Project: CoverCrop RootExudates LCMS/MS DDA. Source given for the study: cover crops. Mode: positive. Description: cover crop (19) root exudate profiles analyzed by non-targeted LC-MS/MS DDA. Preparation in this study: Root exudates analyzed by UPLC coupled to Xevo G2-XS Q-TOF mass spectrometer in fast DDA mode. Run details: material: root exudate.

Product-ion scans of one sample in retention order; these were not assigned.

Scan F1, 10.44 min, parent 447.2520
	438.888	22
	407.260	22
	407.226	23
	392.281	25
	385.278	20
	383.296	39
	367.203	23
	366.846	49
	339.722	23
	325.195	38
	322.185	25
	320.231	25
	317.179	24
	309.209	100
	300.153	25
	289.215	22
	266.223	24
	265.115	22
	262.154	24
	259.158	27
	229.091	32
	212.111	22
	207.140	25
	205.070	24
	205.008	23
	200.117	20
	185.080	20
	181.063	30
	181.051	23
	151.039	34
	129.016	25
	111.009	22

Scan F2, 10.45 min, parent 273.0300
	259.153	100
	259.141	58
	259.131	58
	259.116	41
	258.120	19
	256.260	16
	245.137	25
	244.121	17
	244.105	17
	243.102	19
	231.102	35
	230.243	18
	230.023	19
	229.104	18
	225.131	16
	217.159	81
	215.080	17
	206.098	55
	200.156	16
	192.122	17
	185.134	32
	181.091	21
	175.106	18
	164.089	22
	163.069	18
	161.098	63
	159.091	16
	151.074	16
	143.006	26
	133.102	21
	131.088	29
	105.073	18
	88.070	16
	68.998	18

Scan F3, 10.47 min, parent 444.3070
	436.970	47
	435.991	39
	404.267	41
	404.215	67
	404.201	45
	403.262	45
	403.221	100
	386.193	43
	362.304	37
	360.255	61
	354.268	61
	345.240	43
	333.133	71
	320.807	37
	317.093	41
	283.150	37
	265.190	37
	253.201	41
	251.102	41
	229.112	37
	228.147	37
	228.134	45
	223.191	45
	221.154	47
	215.142	37
	185.114	37
	183.122	37
	173.078	43
	158.124	37
	147.116	41
	145.099	47
	138.136	86
	135.117	37
	133.078	47
	93.071	59
	81.077	100

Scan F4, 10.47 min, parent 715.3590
	715.366	100
	705.896	3
	699.313	2
	697.447	3
	659.163	4
	658.302	4
	656.103	3
	643.156	3
	637.353	3
	628.129	3
	618.283	3
	617.356	4
	615.425	3
	606.682	5
	563.197	3
	561.354	3
	558.733	3
	534.358	4
	529.336	3
	508.213	3
	487.197	4
	450.195	3
	437.200	3
	424.287	3
	400.318	2
	395.260	3
	374.194	2
	323.272	2
	317.214	4
	314.247	3
	161.111	3
	117.091	4
	85.067	2
	59.049	2

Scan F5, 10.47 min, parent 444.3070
	444.306	100
	428.827	16
	427.280	34
	426.252	30
	419.230	17
	416.322	21
	411.044	17
	405.146	23
	404.143	31
	386.298	54
	385.262	22
	363.094	19
	357.231	18
	342.160	25
	340.144	28
	335.250	16
	333.129	39
	292.210	28
	286.972	16
	275.121	27
	272.188	51
	263.213	26
	249.187	27
	245.113	43
	228.144	18
	227.191	17
	221.062	23
	193.128	25
	193.012	17
	191.122	26
	191.023	15
	175.066	16
	172.044	20
	137.061	26
	125.093	15
	119.086	20

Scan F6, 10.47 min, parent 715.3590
	715.355	100
	709.382	12
	692.402	18
	689.372	18
	687.238	8
	683.706	8
	681.294	8
	670.417	9
	669.387	10
	658.379	12
	649.441	13
	638.376	12
	628.205	8
	603.831	9
	587.311	8
	575.284	8
	568.349	18
	539.309	8
	481.366	8
	449.215	9
	449.163	14
	437.179	9
	389.203	10
	376.333	22
	369.206	17
	341.151	12
	319.109	8
	213.220	8
	177.109	8
	163.095	9
	133.089	10

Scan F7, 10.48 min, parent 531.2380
	513.300	80
	504.318	69
	503.835	53
	463.243	88
	454.514	57
	432.771	55
	411.324	86
	411.301	89
	409.133	55
	339.257	57
	300.167	75
	279.236	92
	271.202	92
	233.092	53
	219.131	61
	171.112	71
	142.939	92
	87.043	100

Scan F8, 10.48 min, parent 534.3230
	516.329	44
	495.235	42
	490.232	44
	489.568	100
	482.748	51
	471.022	64
	450.375	49
	447.190	47
	442.082	71
	421.164	47
	403.224	64
	374.289	58
	362.189	44
	351.200	100
	345.258	42
	335.115	60
	327.145	58
	324.292	53
	317.209	60
	304.187	47
	303.177	47
	266.112	42
	256.121	42
	240.270	53
	225.168	44
	215.101	42
	197.038	62
	191.089	51
	171.124	44
	168.069	60
	163.115	69
	147.114	40
	101.061	60
	97.071	47
	89.067	91
	80.951	44

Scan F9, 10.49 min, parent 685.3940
	654.927	35
	651.395	58
	627.302	35
	625.010	37
	612.379	42
	594.825	56
	587.437	35
	571.318	52
	556.290	38
	544.117	60
	531.184	54
	497.390	44
	475.358	35
	443.234	63
	440.161	35
	435.154	37
	419.112	40
	385.241	38
	384.004	37
	380.230	48
	376.309	100
	374.276	37
	362.927	38
	352.102	58
	327.153	48
	278.125	48
	265.156	38
	200.135	46
	198.078	37
	163.144	42
	157.110	35
	113.129	37

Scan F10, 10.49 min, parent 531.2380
	491.264	52
	488.283	36
	441.258	39
	419.269	91
	312.206	100
	87.043	47

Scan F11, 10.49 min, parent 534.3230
	525.289	36
	506.261	49
	493.309	49
	493.290	36
	492.216	38
	486.338	35
	475.060	40
	453.267	55
	452.153	38
	451.214	38
	448.299	40
	438.112	42
	415.342	36
	412.820	35
	411.822	55
	411.129	42
	405.003	45
	364.765	42
	361.308	100
	341.176	42
	334.215	65
	327.199	36
	313.274	44
	277.083	36
	264.132	33
	246.084	36
	241.149	36
	218.051	44
	211.118	82
	203.117	42
	139.075	36
	106.962	42
	103.075	47
	95.052	93
	89.060	47
	80.949	44

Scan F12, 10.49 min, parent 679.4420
	662.031	38
	656.759	32
	644.417	37
	643.425	29
	639.330	32
	639.188	43
	623.252	37
	617.481	49
	594.333	31
	593.308	100
	554.804	52
	544.700	37
	541.371	32
	521.179	45
	498.668	37
	466.829	31
	453.811	32
	439.247	32
	436.171	29
	431.810	32
	383.153	31
	351.025	35
	324.340	28
	309.193	28
	300.157	38
	295.165	34
	289.213	34
	262.002	34
	195.142	31
	193.048	35
	187.129	28
	177.125	40
	171.113	34
	159.099	45
	129.104	31

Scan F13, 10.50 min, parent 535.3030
	500.414	42
	495.331	58
	494.317	46
	494.276	40
	494.195	54
	489.364	40
	477.309	50
	476.767	40
	475.360	100
	469.248	46
	465.267	38
	453.299	38
	449.098	42
	421.204	44
	395.178	38
	377.178	40
	367.197	54
	364.132	40
	333.151	50
	330.163	52
	318.246	42
	297.189	56
	283.237	67
	276.692	38
	257.125	54
	229.119	58
	229.105	42
	221.139	42
	209.096	52
	200.199	50
	188.132	85
	187.098	46
	185.047	81
	181.094	40
	167.115	38
	112.113	60

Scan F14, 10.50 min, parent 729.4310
	729.439	100
	713.421	11
	711.326	4
	664.008	5
	655.399	12
	642.223	6
	639.411	4
	637.333	4
	609.409	6
	601.191	4
	565.986	4
	516.036	9
	493.362	5
	472.242	8
	469.261	9
	463.251	12
	451.025	5
	433.221	4
	427.281	5
	387.236	7
	384.304	5
	381.036	4
	376.325	4
	376.309	4
	368.999	4
	365.005	18
	324.156	6
	314.276	7
	310.148	4
	297.145	6
	295.177	5
	293.086	5
	241.150	4
	215.040	5
	203.103	6
	178.169	4

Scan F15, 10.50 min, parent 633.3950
	617.426	34
	616.420	39
	616.188	35
	615.533	47
	615.499	34
	611.449	39
	611.360	32
	606.349	84
	598.404	32
	593.143	40
	587.471	35
	569.348	35
	547.293	32
	520.215	100
	511.119	31
	492.409	45
	474.308	42
	432.176	32
	425.820	32
	417.245	39
	393.279	32
	387.184	34
	384.915	35
	371.165	32
	365.248	32
	357.164	34
	355.283	32
	355.190	39
	351.203	31
	351.102	48
	327.156	48
	327.140	35
	295.168	34
	274.939	42
	133.082	32
	89.106	40

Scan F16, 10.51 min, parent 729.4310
	729.429	100
	711.390	7
	694.268	6
	689.943	9
	688.991	7
	688.156	6
	668.961	9
	648.920	7
	648.150	7
	623.136	7
	605.318	6
	583.355	6
	557.268	35
	547.268	8
	477.203	7
	473.404	9
	435.238	6
	422.310	7
	419.183	8
	390.987	6
	385.167	7
	382.986	7
	377.322	7
	376.320	23
	370.907	7
	357.250	6
	355.221	14
	354.172	6
	297.207	6
	284.892	8
	236.175	10
	231.735	6
	231.164	9
	221.135	7
	149.023	8
	102.055	6

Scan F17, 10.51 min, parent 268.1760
	266.203	8
	266.190	8
	253.108	8
	252.173	14
	251.117	10
	224.140	13
	224.103	8
	212.150	14
	212.120	22
	210.127	12
	197.116	8
	196.124	13
	196.113	45
	184.108	14
	183.101	20
	182.100	100
	180.085	12
	170.095	18
	168.087	16
	168.079	17
	167.082	9
	167.072	8
	158.105	9
	157.891	8
	155.075	8
	153.069	10
	153.039	9
	150.056	13
	147.090	11
	142.066	11
	132.076	8
	131.087	9
	131.073	8
	130.064	32
	117.063	8
	107.080	8

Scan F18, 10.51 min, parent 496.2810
	486.995	31
	465.779	35
	461.267	54
	460.811	34
	456.282	69
	455.302	100
	450.380	28
	450.319	54
	423.268	36
	418.371	28
	417.233	58
	414.813	59
	395.365	76
	392.233	34
	386.190	36
	373.165	28
	355.944	36
	345.224	32
	333.322	35
	318.271	38
	311.952	39
	300.278	32
	299.216	28
	297.108	34
	294.150	45
	292.273	38
	277.205	38
	221.123	42
	215.095	30
	192.151	27
	184.027	43
	163.109	28
	157.100	32
	142.162	34

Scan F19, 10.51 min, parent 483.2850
	466.381	17
	466.188	38
	447.115	13
	437.190	15
	425.231	16
	411.245	15
	409.770	29
	399.320	16
	393.360	16
	385.185	100
	379.224	21
	379.153	19
	335.217	25
	329.128	15
	322.163	13
	319.094	13
	314.248	20
	306.689	30
	303.139	17
	293.115	13
	266.255	17
	253.099	13
	248.970	15
	231.089	16
	228.162	14
	213.161	13
	205.190	15
	205.121	15
	204.091	16
	200.950	15
	187.124	21
	178.118	16
	173.123	13
	163.150	16
	140.072	14
	133.081	25

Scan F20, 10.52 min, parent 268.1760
	266.186	5
	253.089	3
	239.127	4
	238.181	4
	226.105	4
	214.172	4
	214.156	5
	211.138	3
	210.132	12
	197.123	6
	197.114	4
	196.114	31
	196.103	4
	194.098	4
	184.114	8
	183.102	11
	182.097	100
	180.082	9
	171.111	5
	171.102	5
	170.101	13
	169.092	6
	168.079	7
	167.079	4
	157.096	4
	156.077	4
	144.081	4
	135.080	4
	131.070	4
	130.064	15
	120.078	6
	118.064	4
	117.058	6
	107.078	7
	98.988	3
	95.086	5

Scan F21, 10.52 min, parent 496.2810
	479.286	32
	467.303	27
	461.129	28
	460.852	47
	460.797	58
	455.268	73
	455.252	78
	455.235	27
	439.313	28
	438.160	27
	436.372	34
	435.317	26
	410.285	45
	397.271	27
	383.377	30
	382.360	32
	358.157	100
	305.183	36
	275.128	26
	267.185	34
	267.021	26
	240.268	27
	239.835	27
	238.081	46
	234.902	34
	219.135	26
	215.083	27
	179.101	26
	171.113	27
	142.165	45
	133.091	27
	107.968	32

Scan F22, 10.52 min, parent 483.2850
	465.288	31
	448.887	33
	446.326	42
	443.286	39
	440.267	28
	409.218	31
	405.304	33
	402.992	28
	399.249	31
	396.284	28
	395.820	38
	385.211	31
	385.179	100
	383.251	30
	360.688	28
	353.943	28
	342.090	33
	313.221	28
	313.155	28
	310.022	33
	290.189	45
	287.125	31
	280.112	34
	263.182	28
	261.109	30
	249.123	33
	228.237	39
	219.088	31
	219.060	33
	202.165	31
	201.064	45
	133.081	38
	108.084	30
	95.086	31
	77.039	28

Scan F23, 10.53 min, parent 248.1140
	234.119	59
	233.119	98
	232.114	40
	217.109	44
	215.174	40
	215.158	30
	207.081	30
	207.032	95
	193.053	29
	191.093	87
	191.083	30
	173.089	41
	170.103	60
	170.093	100
	166.073	32
	164.050	29
	156.079	37
	155.071	37
	150.865	33
	148.087	32
	146.184	40
	144.089	41
	143.092	29
	143.078	35
	142.067	35
	139.055	29
	136.095	48
	131.068	30
	128.061	35
	124.089	41
	122.968	37
	119.086	37
	84.961	30
	69.068	32

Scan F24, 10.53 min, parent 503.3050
	485.254	34
	483.190	33
	463.254	49
	462.302	51
	462.257	33
	459.207	33
	458.337	34
	424.227	34
	415.311	30
	402.296	31
	402.242	31
	400.136	38
	384.303	33
	380.121	31
	379.008	43
	357.192	39
	357.152	31
	355.269	33
	348.275	34
	334.189	38
	330.235	43
	295.171	38
	293.127	100
	291.201	46
	275.072	30
	271.210	30
	261.154	30
	254.176	39
	250.152	30
	232.270	30
	226.096	39
	201.803	30
	191.997	31
	189.072	34
	177.086	31
	89.059	70

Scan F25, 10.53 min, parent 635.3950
	618.387	21
	607.389	23
	593.503	21
	570.651	22
	563.904	21
	561.395	18
	557.871	26
	551.296	20
	547.164	22
	519.281	23
	471.119	17
	469.242	21
	455.152	43
	453.174	19
	442.369	17
	432.776	29
	406.973	25
	388.915	17
	387.234	35
	385.180	18
	367.247	42
	348.271	21
	337.234	17
	306.255	34
	303.197	19
	297.235	22
	296.199	100
	295.189	70
	259.079	20
	231.143	20
	196.986	17

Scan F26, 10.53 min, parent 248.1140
	233.119	53
	221.090	13
	215.132	14
	208.092	21
	207.123	18
	206.114	14
	206.100	12
	191.087	32
	170.100	100
	167.128	12
	165.119	17
	160.110	12
	159.114	12
	157.088	13
	156.083	16
	156.077	12
	155.077	17
	155.070	13
	148.955	35
	130.076	15
	130.069	20
	129.071	21
	129.060	23
	124.095	16
	116.061	92
	106.070	15
	95.086	13
	91.057	16
	83.063	13
	81.034	13
	56.969	18

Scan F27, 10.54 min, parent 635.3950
	624.907	44
	617.370	44
	606.402	54
	599.875	59
	594.208	46
	590.260	68
	578.158	49
	553.087	71
	466.207	44
	435.265	54
	424.221	46
	409.267	49
	409.142	51
	402.182	44
	379.235	80
	374.297	44
	362.227	73
	362.158	44
	351.184	46
	349.165	61
	335.153	49
	333.150	56
	279.177	59
	255.133	46
	238.122	56
	219.134	100
	193.157	59
	177.116	54
	173.089	68
	149.136	49
	143.094	44
	133.080	61

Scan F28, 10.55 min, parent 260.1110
	245.124	100
	245.110	52
	244.109	20
	243.108	18
	243.098	23
	231.107	18
	229.100	52
	228.094	23
	226.075	18
	217.101	19
	216.088	21
	214.159	18
	205.103	24
	186.061	18
	185.098	34
	177.142	25
	168.029	59
	139.071	18
	137.065	29
	136.933	56
	136.925	45

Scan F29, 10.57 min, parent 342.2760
	325.215	48
	325.196	41
	296.061	35
	281.226	37
	278.108	43
	269.136	100
	265.160	39
	247.120	33
	246.134	44
	240.139	39
	239.110	44
	215.017	35
	211.142	37
	211.023	33
	201.086	69
	173.075	91
	163.153	33
	145.102	35
	145.028	35
	139.044	39
	117.968	91
	109.094	33
	86.058	37

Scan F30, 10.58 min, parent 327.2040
	312.163	31
	309.216	25
	297.127	14
	292.054	16
	287.233	14
	267.127	16
	267.116	39
	267.083	14
	245.157	18
	242.171	14
	239.080	33
	227.879	14
	223.123	100
	215.136	14
	211.056	16
	206.108	14
	205.851	15
	203.150	19
	197.104	14
	197.078	14
	187.071	18
	182.159	15
	180.102	23
	179.055	16
	173.018	15
	171.074	14
	156.998	14
	151.086	14
	145.105	14
	138.135	15
	129.074	18
	123.124	16
	111.126	15
	109.104	21
	105.076	15
	94.039	18
